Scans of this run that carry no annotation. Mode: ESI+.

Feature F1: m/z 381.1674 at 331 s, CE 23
129.849 <2>
169.988 <2>
202.066 <4>
264.320 <2>
341.705 <2>
351.881 <2>
381.167 <100>

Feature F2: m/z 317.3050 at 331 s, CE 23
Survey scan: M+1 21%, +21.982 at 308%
134.838 <100>
176.784 <98>

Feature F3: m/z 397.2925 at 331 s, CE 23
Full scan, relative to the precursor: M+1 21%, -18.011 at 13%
57.070 <100>
81.070 <74>
123.065 <42>
127.112 <96>
132.939 <44>
135.117 <41>
142.844 <44>
150.891 <43>
155.143 <88>
369.035 <43>

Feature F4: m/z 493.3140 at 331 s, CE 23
71.914 <1>
80.062 <1>
105.973 <1>
135.080 <2>
397.190 <1>
419.239 <3>
493.313 <100>

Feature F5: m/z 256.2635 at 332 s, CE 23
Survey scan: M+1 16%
256.263 <100>

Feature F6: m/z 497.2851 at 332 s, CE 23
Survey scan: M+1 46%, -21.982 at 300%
54.898 <5>
62.982 <18>
89.060 <6>
92.038 <4>
138.142 <5>
166.943 <4>
203.060 <4>
247.872 <4>
249.034 <5>
497.284 <100>

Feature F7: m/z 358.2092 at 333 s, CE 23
108.130 <52>
147.967 <62>
202.066 <100>
348.190 <59>

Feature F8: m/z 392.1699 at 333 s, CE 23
85.076 <39>
86.060 <100>
103.086 <47>
142.122 <48>
197.912 <27>
290.827 <26>

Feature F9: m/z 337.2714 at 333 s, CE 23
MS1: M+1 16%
136.091 <4>
141.157 <4>
337.271 <100>

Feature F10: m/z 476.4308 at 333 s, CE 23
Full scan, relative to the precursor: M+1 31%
63.093 <91>
65.925 <90>
105.969 <76>
127.947 <79>
175.224 <87>
210.125 <84>
285.312 <79>
359.696 <85>
389.958 <77>
466.889 <100>

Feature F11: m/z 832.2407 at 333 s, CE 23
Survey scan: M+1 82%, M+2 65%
107.967 <8>
184.073 <29>
221.085 <14>
239.095 <23>
281.051 <17>
299.062 <34>
355.069 <100>
415.037 <17>
429.089 <21>
503.105 <8>

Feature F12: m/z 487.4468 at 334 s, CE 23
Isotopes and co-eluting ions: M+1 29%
239.203 <98>
268.734 <92>
275.711 <100>

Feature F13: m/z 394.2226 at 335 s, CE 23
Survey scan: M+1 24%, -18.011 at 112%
86.060 <100>
95.952 <75>
100.896 <81>
103.086 <79>
178.024 <90>
298.970 <73>

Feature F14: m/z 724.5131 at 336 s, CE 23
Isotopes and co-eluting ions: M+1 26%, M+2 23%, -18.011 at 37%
102.973 <18>
184.073 <100>
196.196 <23>
203.105 <18>
217.016 <17>
387.914 <18>
486.865 <18>
500.592 <24>
506.990 <17>
692.486 <44>

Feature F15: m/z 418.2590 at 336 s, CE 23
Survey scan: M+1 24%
65.037 <58>
83.970 <57>
145.140 <57>
186.852 <59>
273.717 <68>
274.225 <100>

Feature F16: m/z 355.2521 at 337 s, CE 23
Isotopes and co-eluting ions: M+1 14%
58.019 <14>
73.047 <35>
91.057 <59>
96.119 <12>
141.095 <10>
285.009 <81>
295.194 <83>
313.205 <100>
319.370 <12>

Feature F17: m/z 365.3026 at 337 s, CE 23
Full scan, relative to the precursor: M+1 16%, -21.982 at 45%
78.013 <1>
85.076 <1>
86.060 <2>
103.087 <1>
365.303 <100>

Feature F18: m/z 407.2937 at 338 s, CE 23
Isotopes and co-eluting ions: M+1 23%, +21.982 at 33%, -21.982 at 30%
407.164 <1>
407.294 <100>

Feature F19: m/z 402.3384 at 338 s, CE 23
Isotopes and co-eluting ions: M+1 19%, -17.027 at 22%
189.022 <59>
202.066 <91>
267.268 <100>
267.850 <65>

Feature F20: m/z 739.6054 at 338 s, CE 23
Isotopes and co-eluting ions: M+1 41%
103.886 <74>
133.086 <86>
381.296 <100>
411.730 <75>
500.355 <73>
577.824 <85>

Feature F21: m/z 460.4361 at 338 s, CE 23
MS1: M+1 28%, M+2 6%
58.310 <75>
66.671 <100>
70.515 <76>
88.134 <85>
94.800 <81>
106.933 <95>
140.414 <89>
262.132 <96>

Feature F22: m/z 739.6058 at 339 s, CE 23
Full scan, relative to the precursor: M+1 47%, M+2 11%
157.067 <3>
184.073 <7>
267.268 <3>
341.305 <16>
440.342 <6>
441.338 <100>
442.342 <2>
607.566 <17>
608.569 <2>
707.599 <59>

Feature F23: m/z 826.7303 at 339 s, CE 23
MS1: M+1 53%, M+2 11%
102.128 <100>

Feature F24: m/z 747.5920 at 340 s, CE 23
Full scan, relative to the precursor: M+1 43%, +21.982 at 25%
184.073 <3>
407.294 <1>
747.592 <100>

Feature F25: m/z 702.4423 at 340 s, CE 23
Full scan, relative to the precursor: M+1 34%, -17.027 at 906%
79.091 <17>
184.073 <100>
324.191 <18>
425.146 <21>
458.223 <18>

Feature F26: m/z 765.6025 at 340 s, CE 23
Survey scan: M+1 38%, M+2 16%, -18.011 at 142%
184.073 <85>
202.089 <30>
387.438 <19>
407.295 <29>
411.144 <19>
707.400 <58>
747.590 <100>

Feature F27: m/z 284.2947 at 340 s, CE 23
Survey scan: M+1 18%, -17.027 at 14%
284.294 <100>

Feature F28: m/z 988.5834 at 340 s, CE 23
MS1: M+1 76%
433.005 <15>
451.014 <100>
469.025 <13>
507.076 <36>
525.088 <17>
547.217 <9>
581.148 <17>
591.206 <10>
603.279 <8>
637.213 <10>

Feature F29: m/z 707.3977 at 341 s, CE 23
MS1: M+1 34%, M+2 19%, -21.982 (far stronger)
184.073 <2>
265.252 <1>
423.327 <1>
651.333 <1>
707.397 <100>

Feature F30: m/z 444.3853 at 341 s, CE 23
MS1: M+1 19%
109.896 <21>
114.927 <21>
193.909 <20>
267.269 <44>
322.261 <20>
324.230 <87>
342.240 <100>
359.027 <43>
398.266 <88>
436.976 <21>

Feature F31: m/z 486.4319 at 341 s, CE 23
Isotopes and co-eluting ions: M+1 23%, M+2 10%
88.978 <100>
104.073 <65>
395.107 <61>
429.277 <96>

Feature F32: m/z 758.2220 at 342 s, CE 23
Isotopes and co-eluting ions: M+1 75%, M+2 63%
184.073 <50>
221.085 <15>
239.095 <23>
281.051 <29>
299.062 <100>
355.070 <53>
359.028 <37>
415.037 <46>
429.088 <66>
503.108 <52>

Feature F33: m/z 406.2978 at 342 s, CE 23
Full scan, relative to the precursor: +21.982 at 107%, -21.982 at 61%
74.981 <2>
113.000 <2>
227.908 <2>
292.204 <2>
406.297 <100>

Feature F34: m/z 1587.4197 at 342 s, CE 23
163.007 <92>
204.764 <98>
221.087 <83>
245.042 <100>
402.497 <86>
475.980 <99>
563.240 <85>
631.076 <91>
709.074 <83>
1187.854 <98>

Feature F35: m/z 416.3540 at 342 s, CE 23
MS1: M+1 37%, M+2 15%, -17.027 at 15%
62.887 <53>
79.968 <55>
96.114 <53>
119.085 <52>
202.089 <100>
312.763 <55>

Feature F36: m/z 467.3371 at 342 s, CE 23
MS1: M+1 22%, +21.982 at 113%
69.097 <35>
89.060 <62>
103.941 <40>
260.088 <34>
288.153 <40>
407.294 <100>

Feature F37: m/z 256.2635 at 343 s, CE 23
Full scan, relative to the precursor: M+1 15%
256.263 <100>

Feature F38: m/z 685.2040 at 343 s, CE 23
202.089 <16>
313.019 <84>
355.071 <27>
356.071 <29>
359.029 <36>
360.029 <27>
369.081 <46>
425.144 <17>
429.088 <71>
430.089 <100>

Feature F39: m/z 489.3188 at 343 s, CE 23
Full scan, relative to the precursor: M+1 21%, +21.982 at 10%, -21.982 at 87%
59.948 <1>
88.978 <1>
198.027 <1>
377.187 <2>
415.244 <3>
418.992 <2>
433.251 <3>
489.318 <100>

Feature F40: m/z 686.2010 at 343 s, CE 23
313.019 <54>
355.070 <34>
357.067 <41>
359.029 <19>
360.030 <20>
361.026 <31>
369.081 <29>
429.088 <62>
430.089 <43>
431.086 <100>

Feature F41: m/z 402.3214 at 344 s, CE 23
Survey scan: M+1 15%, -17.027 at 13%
86.065 <41>
385.296 <100>

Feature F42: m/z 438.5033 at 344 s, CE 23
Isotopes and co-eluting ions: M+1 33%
129.085 <1>
438.503 <100>

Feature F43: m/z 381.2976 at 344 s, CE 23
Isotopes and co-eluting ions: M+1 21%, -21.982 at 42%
381.167 <7>
381.297 <100>

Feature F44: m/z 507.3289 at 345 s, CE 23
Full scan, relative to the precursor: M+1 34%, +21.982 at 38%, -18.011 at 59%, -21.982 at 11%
92.997 <2>
97.100 <2>
153.906 <2>
171.804 <2>
374.249 <1>
389.268 <2>
433.255 <7>
446.228 <1>
476.078 <2>
507.328 <100>

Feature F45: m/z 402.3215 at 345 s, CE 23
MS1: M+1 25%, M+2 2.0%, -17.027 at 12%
112.119 <90>
204.026 <100>
210.868 <87>
306.068 <90>
314.698 <86>
331.002 <99>
348.018 <83>

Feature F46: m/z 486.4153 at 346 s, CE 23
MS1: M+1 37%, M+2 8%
131.070 <64>
170.936 <81>
181.946 <83>
203.082 <100>
261.899 <76>
330.669 <89>

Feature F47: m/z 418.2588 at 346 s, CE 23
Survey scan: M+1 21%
121.005 <20>
126.839 <18>
143.173 <19>
202.078 <100>
275.941 <23>
350.221 <22>
352.214 <22>

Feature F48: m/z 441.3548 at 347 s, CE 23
202.078 <7>
441.355 <100>

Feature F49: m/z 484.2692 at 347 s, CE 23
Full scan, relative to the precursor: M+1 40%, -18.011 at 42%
133.086 <17>
202.077 <69>
401.749 <14>
428.288 <16>
484.274 <100>

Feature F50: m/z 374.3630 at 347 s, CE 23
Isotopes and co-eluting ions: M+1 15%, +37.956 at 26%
58.050 <2>
63.950 <2>
138.042 <2>
202.078 <9>
374.363 <100>

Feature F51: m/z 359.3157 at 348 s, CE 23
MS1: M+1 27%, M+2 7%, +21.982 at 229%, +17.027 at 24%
142.118 <14>
202.078 <100>
203.130 <13>
301.271 <14>
359.313 <95>

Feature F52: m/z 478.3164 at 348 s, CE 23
58.061 <21>
101.869 <18>
116.875 <16>
202.078 <100>
322.391 <18>
323.070 <18>

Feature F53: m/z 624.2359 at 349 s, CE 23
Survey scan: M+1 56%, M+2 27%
81.971 <31>
184.074 <44>
202.078 <100>
203.081 <37>
227.250 <40>
295.104 <51>
353.835 <30>
407.102 <38>
545.745 <30>
555.997 <37>

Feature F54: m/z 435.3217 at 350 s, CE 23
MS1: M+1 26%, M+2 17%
50.999 <24>
68.969 <24>
141.183 <25>
183.122 <23>
202.078 <100>
235.064 <24>
273.298 <24>
303.859 <27>

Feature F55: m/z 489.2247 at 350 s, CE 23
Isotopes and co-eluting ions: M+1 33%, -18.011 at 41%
202.078 <13>
243.184 <2>
353.077 <2>
377.189 <3>
418.997 <8>
433.251 <4>
471.404 <3>
489.225 <100>

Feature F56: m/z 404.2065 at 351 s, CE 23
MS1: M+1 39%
130.839 <23>
202.077 <100>
310.222 <23>
342.047 <24>

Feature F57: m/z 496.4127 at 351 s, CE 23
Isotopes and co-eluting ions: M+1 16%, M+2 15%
56.904 <26>
57.023 <20>
184.074 <32>
202.078 <100>
213.178 <25>
384.664 <23>
419.481 <23>
434.372 <23>
443.391 <23>
496.406 <37>

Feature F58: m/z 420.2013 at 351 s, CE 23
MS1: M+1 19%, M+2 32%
87.002 <18>
202.078 <100>
207.050 <20>

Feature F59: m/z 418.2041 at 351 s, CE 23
106.850 <20>
183.894 <19>
202.078 <100>
237.200 <24>
299.008 <17>
405.653 <18>

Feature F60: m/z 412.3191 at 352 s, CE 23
73.914 <14>
76.885 <11>
85.112 <11>
87.905 <12>
88.865 <14>
127.017 <13>
202.078 <58>
301.140 <100>

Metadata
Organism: Homo sapiens
MS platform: Thermo Orbitrap Exploris 240
Preparation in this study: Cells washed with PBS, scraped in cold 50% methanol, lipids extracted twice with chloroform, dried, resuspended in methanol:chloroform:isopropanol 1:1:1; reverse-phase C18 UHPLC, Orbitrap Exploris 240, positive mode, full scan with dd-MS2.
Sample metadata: material: cultured fibroblast cells; strain: HFF-hTERT fibroblasts; treatment: HCMV infection (TB40/E-GFP); time: 72 hours post infection
Study: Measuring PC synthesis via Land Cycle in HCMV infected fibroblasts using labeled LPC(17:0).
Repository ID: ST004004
